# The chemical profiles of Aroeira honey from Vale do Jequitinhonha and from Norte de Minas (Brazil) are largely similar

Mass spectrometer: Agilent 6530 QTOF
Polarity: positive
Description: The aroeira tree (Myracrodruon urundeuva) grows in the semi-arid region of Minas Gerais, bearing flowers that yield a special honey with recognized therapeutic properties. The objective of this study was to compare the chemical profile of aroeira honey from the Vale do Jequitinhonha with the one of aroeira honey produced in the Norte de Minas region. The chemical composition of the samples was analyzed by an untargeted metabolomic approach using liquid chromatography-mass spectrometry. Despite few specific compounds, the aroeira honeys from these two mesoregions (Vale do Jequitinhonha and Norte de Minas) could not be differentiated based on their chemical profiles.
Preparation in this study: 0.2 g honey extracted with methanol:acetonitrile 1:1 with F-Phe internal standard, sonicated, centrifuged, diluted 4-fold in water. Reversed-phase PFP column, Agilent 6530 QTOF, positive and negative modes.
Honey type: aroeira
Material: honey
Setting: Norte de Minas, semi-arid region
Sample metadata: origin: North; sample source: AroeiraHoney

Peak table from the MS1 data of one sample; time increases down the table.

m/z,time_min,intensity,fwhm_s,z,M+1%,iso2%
312.129,2.32,5.1e3,4,-,-,-
282.109,2.32,4.4e3,5,-,-,-
294.119,2.32,3.3e3,3,1,16,-
131.930,2.32,3.2e3,7,-,-,-
386.166,2.32,2.5e3,3,-,-,-
236.112,2.32,1.8e3,5,-,-,-
276.108,2.32,1.6e3,5,-,-,-
140.955,2.32,1.4e3,7,-,-,-
232.133,2.33,2.3e3,20,-,-,-
302.142,2.33,2.2e3,7,-,-,-
242.102,2.33,1.6e3,9,-,-,-
403.134,2.33,1.5e3,6,-,-,-
116.932,2.33,1.3e3,6,-,-,-
133.928,2.33,1.3e3,6,-,-,-
122.059,2.33,1.1e3,5,-,-,-
121.051,2.34,4.3e3,6,-,-,-
136.931,2.34,3.4e3,6,-,-,-
118.919,2.34,3.2e3,5,-,-,-
152.071,2.34,2.4e3,3,-,-,-
100.957,2.34,1.6e3,6,-,-,-
100.933,2.34,1.5e3,9,-,-,-
193.930,2.34,1.1e3,6,-,-,-
116.977,2.34,5.2e3,7,-,-,-
242.944,2.34,4.6e3,75,-,-,-
112.956,2.34,1.8e3,5,-,-,-
381.147,2.34,1.7e3,6,-,-,-
120.954,2.34,1.4e3,6,-,-,-
366.138,2.34,1.4e3,4,-,-,-
166.960,2.34,1.3e3,7,-,-,-
152.903,2.34,1.3e3,5,-,-,-
220.114,2.34,1.2e3,3,-,-,-
189.090,2.34,1.1e3,2,-,-,-
922.009,2.35,5.1e3,8,1,23,-
118.087,2.35,2.0e3,8,-,-,-
261.111,2.35,1.9e3,6,-,-,-
356.153,2.35,1.3e3,7,-,-,-
265.140,2.36,5.0e3,4,-,-,-
413.267,2.36,2.8e3,9,-,-,-
244.940,2.36,1.4e3,5,-,-,-
280.995,2.37,2.4e3,3,-,-,-
